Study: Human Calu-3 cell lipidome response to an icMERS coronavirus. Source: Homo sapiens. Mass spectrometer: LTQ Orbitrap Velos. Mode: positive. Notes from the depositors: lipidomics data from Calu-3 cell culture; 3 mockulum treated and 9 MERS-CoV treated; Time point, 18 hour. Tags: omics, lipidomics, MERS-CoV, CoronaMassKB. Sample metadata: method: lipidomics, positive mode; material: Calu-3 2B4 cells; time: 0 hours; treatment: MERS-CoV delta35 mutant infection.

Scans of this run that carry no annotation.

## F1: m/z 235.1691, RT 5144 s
m/z,abundance
95.052,31
109.108,34
123.044,47
172.169,32
175.181,53
177.192,89
179.126,197
180.073,37
192.977,1000
194.061,40
199.243,40
207.213,79
217.220,327
218.239,67

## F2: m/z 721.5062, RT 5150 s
m/z,abundance
184.032,213
361.385,230
452.299,87
461.710,84
469.439,92
481.371,134
536.489,77
571.800,106
574.621,79
578.538,79
591.578,118
602.695,96
605.386,89
636.810,137
640.278,95
658.162,97
659.037,113
661.577,414
662.600,136
663.616,116
664.496,111
678.704,131
687.329,125
702.735,175
703.700,1000
704.709,120
707.038,77
713.512,169

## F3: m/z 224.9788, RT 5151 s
m/z,abundance
106.982,35
110.046,33
110.930,30
123.044,59
124.075,31
137.075,42
138.972,53
141.010,40
150.056,47
151.118,132
164.202,40
165.100,97
167.049,32
168.179,77
170.021,44
179.076,140
181.081,49
182.113,59
183.035,120
184.023,166
189.187,54
197.155,66
207.058,1000
208.144,154

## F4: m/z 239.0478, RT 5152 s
m/z,abundance
116.968,436
117.971,173
120.973,32
138.000,1000
138.984,97
156.011,75
162.000,438
163.969,35
179.027,736
180.011,102
180.995,545
182.154,173
195.037,39
196.039,315
196.170,35
197.041,554
221.201,36
222.185,67

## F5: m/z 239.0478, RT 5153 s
m/z,abundance
133.107,82
179.001,1000
181.045,50
182.182,96
193.110,57
196.042,124
197.064,346
203.159,49
221.127,385
222.074,52

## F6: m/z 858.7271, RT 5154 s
m/z,abundance
184.065,1000
437.421,66
476.402,33
577.148,45
592.386,34
601.651,67
616.419,43
630.628,51
673.459,48
696.684,63
698.708,39
701.823,42
721.712,59
723.118,35
742.701,73
761.748,67
771.308,53
773.445,131
796.658,69
798.836,218
799.530,44
801.073,56
812.494,34
814.612,38
816.650,36
822.156,62
841.008,258
841.700,126

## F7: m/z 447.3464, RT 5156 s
m/z,abundance
85.030,190
99.033,172
141.055,781
149.023,50
289.070,1000
307.190,319
429.357,47

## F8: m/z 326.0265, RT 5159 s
m/z,abundance
181.962,35
251.010,37
252.210,63
265.296,61
265.955,1000
267.037,617
268.124,74
280.050,37
291.320,42
296.188,32
307.256,124
308.276,556
309.227,234

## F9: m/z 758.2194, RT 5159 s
m/z,abundance
107.969,42
129.123,30
129.128,32
138.091,35
149.045,114
184.073,1000
190.005,34
221.085,150
225.042,51
241.261,39
280.922,40
281.051,394
285.005,39
299.062,171
341.019,191
355.069,189
359.027,129
360.653,34
415.037,211
429.089,110
453.231,35
660.491,39
674.437,44
680.696,42

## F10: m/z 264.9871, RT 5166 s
m/z,abundance
221.992,59
222.977,1000
223.978,772
224.979,257
264.987,846

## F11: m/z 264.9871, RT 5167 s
m/z,abundance
123.088,48
141.107,30
149.024,50
165.060,33
177.134,53
179.083,61
181.026,76
187.061,52
191.165,44
193.228,88
201.116,55
205.078,191
207.089,181
208.049,41
209.095,50
219.166,86
220.047,30
223.116,76
229.164,82
237.136,77
246.262,79
247.174,1000
248.217,76

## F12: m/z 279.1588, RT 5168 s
m/z,abundance
109.043,45
123.083,53
149.013,462
163.077,70
167.086,230
172.132,146
173.017,45
181.124,91
191.172,33
195.210,47
201.135,65
203.240,73
204.171,101
205.071,941
207.208,92
219.129,128
220.069,53
221.187,252
222.249,93
233.259,77
235.298,49
236.224,71
237.110,59
238.114,43
243.224,132
251.252,120
261.184,1000
262.233,175

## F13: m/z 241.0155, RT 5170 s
m/z,abundance
123.072,40
180.958,1000
181.950,769
182.932,109
195.168,115
199.060,75
205.177,105
223.147,563
224.097,128

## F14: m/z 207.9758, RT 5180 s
m/z,abundance
97.117,101
116.089,664
139.110,69
147.190,99
149.045,385
150.098,309
162.020,187
165.061,393
166.022,878
167.026,114
180.193,271
181.098,93
190.130,1000
191.046,972
192.934,279

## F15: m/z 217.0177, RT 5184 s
m/z,abundance
82.923,62
113.871,33
115.062,30
130.128,208
155.051,637
157.044,688
157.954,107
159.085,98
161.152,117
170.206,68
173.045,940
174.981,276
177.080,32
181.046,58
183.158,76
185.216,68
189.178,90
199.094,1000

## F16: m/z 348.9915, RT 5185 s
m/z,abundance
169.222,39
175.138,56
193.107,51
195.175,144
205.027,50
223.087,51
249.217,39
252.162,37
253.213,34
261.135,177
263.955,35
266.067,50
267.082,110
273.199,71
288.243,75
289.055,183
291.145,261
303.195,78
305.235,65
306.228,103
307.217,66
308.116,87
313.370,165
321.296,126
330.230,55
331.290,1000
332.213,347
340.098,165

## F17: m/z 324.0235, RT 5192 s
m/z,abundance
147.017,37
166.095,45
179.053,57
180.085,40
181.119,117
184.113,39
191.188,64
210.170,38
218.164,46
235.227,49
236.052,73
238.960,113
242.263,47
250.085,59
262.086,36
263.184,75
264.007,735
264.971,1000
266.002,233
267.052,46
268.232,47
278.257,44
280.184,90
282.123,98
295.210,58
305.248,157
306.246,745
307.163,235

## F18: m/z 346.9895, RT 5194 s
m/z,abundance
123.072,98
150.962,151
184.942,170
204.128,54
206.164,50
209.137,53
211.169,96
215.272,53
219.223,78
221.249,73
236.132,39
259.209,117
262.043,146
265.004,395
269.227,43
275.329,76
287.172,462
288.302,45
289.154,247
289.814,37
303.270,223
304.100,102
305.189,366
310.279,37
311.349,187
315.370,69
329.291,1000
330.254,153

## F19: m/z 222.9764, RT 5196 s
m/z,abundance
108.996,70
121.131,39
123.031,129
135.132,67
137.114,73
139.107,90
141.049,40
145.131,50
147.030,106
149.039,88
153.005,39
159.067,45
163.058,303
164.026,32
165.068,55
167.206,76
177.156,173
178.178,50
181.103,336
181.996,96
187.101,114
194.144,32
195.191,171
205.072,1000
205.927,225
207.040,69
209.063,55

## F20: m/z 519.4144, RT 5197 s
m/z,abundance
231.187,64
235.262,74
282.942,79
333.336,134
350.350,78
352.366,74
356.248,99
368.993,116
375.180,71
377.222,64
407.329,84
413.037,66
435.351,76
437.152,179
445.541,83
447.300,88
459.303,544
460.383,178
461.303,254
462.473,164
467.447,75
473.536,87
483.746,142
488.553,94
501.490,1000
502.433,381
503.342,103
510.706,183

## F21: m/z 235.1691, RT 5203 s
m/z,abundance
137.079,58
151.159,35
157.099,58
165.146,67
175.145,67
176.043,76
177.153,46
179.222,154
189.156,87
192.984,1000
194.095,46
217.098,438

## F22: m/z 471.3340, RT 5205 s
m/z,abundance
270.238,9
271.245,16
283.148,8
289.133,17
297.059,14
309.077,11
311.233,16
325.152,19
329.078,8
331.287,9
339.169,19
361.032,10
367.129,19
383.237,28
386.036,35
387.081,25
389.109,9
397.292,19
411.156,51
412.318,21
413.185,36
415.350,14
426.510,8
429.408,12
452.276,8
453.371,70
454.263,35
471.341,1000

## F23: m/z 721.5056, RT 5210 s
m/z,abundance
184.073,155
225.112,89
269.301,115
369.359,91
423.329,66
465.421,95
469.421,73
485.484,222
493.373,97
533.616,134
545.205,83
547.705,107
575.678,86
586.501,81
597.321,168
606.450,81
626.562,87
633.572,71
637.828,132
648.635,105
661.528,311
662.534,172
663.612,202
677.418,115
685.869,152
703.637,1000
704.633,270
705.596,113

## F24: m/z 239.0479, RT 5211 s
m/z,abundance
116.968,230
117.971,80
138.000,624
138.984,41
156.011,55
162.000,312
179.027,1000
180.011,47
180.995,460
182.154,116
195.036,51
196.039,290
197.040,609
221.202,39
222.185,41

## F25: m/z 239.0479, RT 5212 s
m/z,abundance
123.079,43
124.049,32
132.985,80
177.131,33
178.083,35
179.018,1000
180.052,38
181.035,30
182.159,66
193.163,70
195.093,31
196.041,123
197.024,335
221.185,417
222.139,99

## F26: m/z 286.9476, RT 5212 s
m/z,abundance
97.005,37
104.992,1000
160.977,34
177.067,374
205.045,43

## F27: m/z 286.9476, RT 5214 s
m/z,abundance
104.943,1000
121.135,41
139.059,55
141.032,67
155.129,78
171.074,147
177.002,198
191.117,55
197.135,44
205.065,208
208.144,46
213.185,167
227.014,188
228.075,94
228.986,159
230.047,71
241.075,76
242.146,49
244.081,100
245.221,158
253.073,30
268.199,111
269.220,447
270.146,118
277.822,54

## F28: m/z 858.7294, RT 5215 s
m/z,abundance
184.028,1000
474.339,44
478.417,48
486.448,39
531.222,44
565.583,79
574.764,166
580.984,58
593.229,41
602.459,78
613.509,51
640.598,42
656.119,41
673.356,53
675.607,77
724.747,78
768.490,59
773.795,159
776.416,101
797.604,92
798.871,135
800.925,120
813.864,70
815.618,46
822.936,82
829.471,44
840.799,341
841.719,186

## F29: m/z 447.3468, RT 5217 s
m/z,abundance
85.005,193
99.040,172
141.018,742
149.004,41
287.884,36
289.098,1000
307.137,273
429.338,45

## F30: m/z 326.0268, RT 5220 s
m/z,abundance
140.034,44
193.125,31
238.150,63
244.175,39
251.046,62
264.300,50
265.951,1000
266.996,554
268.166,71
269.265,67
280.251,40
281.172,40
282.274,40
284.203,109
291.232,40
307.240,120
308.203,515
309.185,138

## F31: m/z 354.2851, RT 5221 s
m/z,abundance
102.970,1000
164.059,33
174.992,582
267.033,76
269.008,63
273.081,40
280.158,34
294.176,89
295.077,43
297.189,36
313.183,33
318.340,48
336.215,323
337.286,468

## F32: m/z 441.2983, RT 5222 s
m/z,abundance
123.134,76
129.043,162
195.065,78
213.196,95
243.912,76
251.003,150
279.278,85
283.207,78
287.215,72
295.083,107
301.228,106
309.316,315
311.182,146
315.254,186
353.215,107
356.092,102
357.172,425
359.150,206
367.271,256
381.248,720
382.292,222
383.227,285
384.162,73
385.328,82
405.234,150
411.336,86
423.337,1000
424.331,430

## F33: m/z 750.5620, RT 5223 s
m/z,abundance
283.702,79
364.320,474
387.161,204
390.314,228
405.745,77
518.505,90
541.368,142
561.461,78
587.043,77
609.666,79
621.748,175
637.363,136
652.644,95
665.351,185
669.041,162
672.314,82
684.190,82
687.739,127
690.331,298
691.238,129
692.383,241
693.299,180
707.583,230
712.005,76
714.753,119
730.854,97
732.604,1000
733.598,224

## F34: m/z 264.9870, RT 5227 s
m/z,abundance
221.992,59
222.977,1000
223.978,810
224.979,268
264.987,832

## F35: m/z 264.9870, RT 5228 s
m/z,abundance
99.136,40
105.028,70
109.057,39
123.084,61
137.071,50
139.066,52
149.083,51
159.023,39
163.082,52
169.105,49
177.094,38
179.122,53
181.066,94
183.023,42
189.158,46
190.994,47
193.247,89
204.164,44
205.052,86
206.120,50
207.094,136
207.963,38
209.153,130
219.140,78
223.148,173
229.151,59
247.210,1000
248.158,92

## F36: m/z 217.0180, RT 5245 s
m/z,abundance
59.031,141
71.077,30
83.044,63
111.036,128
114.095,43
115.039,46
121.126,30
128.136,79
129.146,46
135.072,56
143.041,39
155.071,661
157.160,681
157.961,233
159.067,142
171.166,94
173.087,945
173.977,52
175.060,167
181.099,59
182.029,217
189.205,62
193.014,42
199.089,1000
199.932,48
215.249,48

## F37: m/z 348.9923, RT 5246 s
m/z,abundance
125.105,99
137.108,53
157.000,72
175.219,46
179.055,96
189.232,47
205.159,65
221.131,54
233.090,168
239.241,48
241.201,102
265.164,159
266.988,183
273.117,113
275.088,42
276.009,45
277.210,44
289.102,279
290.287,82
291.248,193
303.312,103
305.341,104
306.277,52
307.253,158
313.150,42
321.314,116
331.252,1000
341.184,60

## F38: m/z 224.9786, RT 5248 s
m/z,abundance
96.960,42
109.062,51
111.100,62
113.119,43
123.071,101
124.074,55
140.972,32
151.152,73
153.089,39
163.026,64
164.185,31
165.096,105
166.087,32
167.030,41
168.157,137
179.061,176
182.118,128
183.072,291
183.939,76
189.190,156
193.109,35
196.166,38
197.099,87
207.079,1000
208.010,228
209.119,33

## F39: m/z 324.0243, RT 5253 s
m/z,abundance
123.041,81
137.043,64
179.005,75
179.986,83
181.060,52
210.191,126
212.194,68
220.048,52
236.222,55
238.891,128
243.098,75
260.962,53
262.310,71
263.985,972
265.053,1000
266.063,202
267.127,168
268.287,93
278.189,88
282.189,99
288.261,117
294.207,71
295.747,83
305.300,123
306.329,932
307.271,497
308.082,66
314.722,83

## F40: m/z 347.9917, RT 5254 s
m/z,abundance
205.855,1000
238.295,898
252.018,868
258.836,923
288.243,808

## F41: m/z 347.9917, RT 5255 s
m/z,abundance
98.101,56
150.186,115
165.095,96
180.037,45
186.996,96
194.194,57
205.100,138
229.056,128
238.294,79
238.997,65
240.272,122
274.284,48
287.262,64
288.169,502
290.158,363
292.242,109
301.366,71
302.956,141
304.217,114
305.362,158
306.197,234
312.278,46
320.170,112
329.255,85
330.296,1000
331.277,467
332.065,119
346.187,117

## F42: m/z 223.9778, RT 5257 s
m/z,abundance
110.126,335
114.118,59
116.075,124
120.055,60
124.110,171
138.104,165
140.020,65
147.987,413
149.161,45
150.119,47
150.948,96
153.132,52
163.091,120
164.106,933
164.973,172
167.178,160
167.952,50
178.102,136
179.172,235
181.190,204
182.085,479
183.229,41
185.955,70
188.196,120
194.147,82
206.138,1000
207.240,392
208.180,137

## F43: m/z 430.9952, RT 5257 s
m/z,abundance
98.984,1000
104.992,285
138.871,31
208.953,389
210.950,183
311.294,237
312.301,44
320.919,77
343.016,76

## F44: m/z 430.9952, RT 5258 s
m/z,abundance
105.053,72
208.950,204
211.033,44
237.225,46
275.203,57
287.059,42
293.181,56
295.057,36
311.343,416
319.047,595
320.902,1000
321.921,73
325.285,47
335.403,45
343.103,200
345.254,53
345.959,35
349.060,348
370.271,62
371.264,245
373.115,120
386.335,40
387.215,42
388.809,47
412.257,46
413.394,460
414.412,127
422.290,87

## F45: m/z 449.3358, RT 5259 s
m/z,abundance
93.120,524
105.095,597
149.024,1000
150.026,977
162.950,589
199.981,734
303.279,584
349.408,504
360.783,588
392.971,520
396.664,640

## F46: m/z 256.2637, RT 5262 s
m/z,abundance
87.974,101
124.024,80
158.159,80
162.044,95
165.107,91
173.166,110
175.081,123
179.226,88
180.063,190
183.163,67
185.203,125
187.035,67
196.113,229
196.981,90
198.224,90
209.186,78
210.241,93
211.102,65
212.094,64
213.205,277
214.146,174
219.087,83
220.242,257
221.119,111
228.132,195
238.177,1000
239.147,882
240.200,156

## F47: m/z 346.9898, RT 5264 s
m/z,abundance
135.085,200
151.007,225
161.105,251
165.161,160
187.084,457
193.013,419
195.036,224
204.083,178
206.930,227
236.121,242
239.158,173
245.168,218
247.254,262
249.215,380
255.102,215
259.117,253
264.982,361
269.206,378
287.050,471
289.159,413
291.317,165
301.360,221
305.165,309
315.111,297
319.290,462
322.310,245
329.315,870
330.157,1000

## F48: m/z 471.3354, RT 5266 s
m/z,abundance
209.141,10
267.120,14
270.269,20
271.252,22
283.223,13
289.015,23
325.191,23
329.194,18
330.271,13
339.166,17
341.307,10
347.237,13
360.853,17
371.397,12
383.112,24
386.159,25
387.060,38
389.109,19
395.231,19
397.212,24
411.193,77
412.365,21
413.328,47
414.428,18
437.525,10
453.339,68
454.260,36
471.332,1000

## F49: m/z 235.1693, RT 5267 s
m/z,abundance
137.124,47
150.965,107
163.163,41
175.039,132
176.159,43
177.071,42
179.111,134
189.177,82
192.943,1000
194.143,42
199.168,101
207.187,37
217.171,432
218.043,62
219.212,39

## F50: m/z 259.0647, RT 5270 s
m/z,abundance
123.093,71
134.954,73
138.002,43
156.977,330
173.877,87
185.240,234
190.950,52
196.192,37
199.051,272
201.147,156
203.137,202
211.127,42
215.112,87
216.199,69
217.022,452
217.967,101
227.855,55
231.288,45
238.050,53
241.199,1000
242.246,127
242.913,77

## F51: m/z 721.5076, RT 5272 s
m/z,abundance
327.329,101
347.375,187
376.174,117
421.148,109
473.023,109
497.188,114
534.388,161
537.356,153
541.960,186
580.624,147
595.385,122
605.377,184
627.642,99
638.792,142
639.433,200
647.540,246
652.325,126
660.739,260
661.481,1000
662.475,234
663.411,200
679.742,182
687.787,106
702.689,103
703.625,971
704.612,414
705.573,321
713.363,118
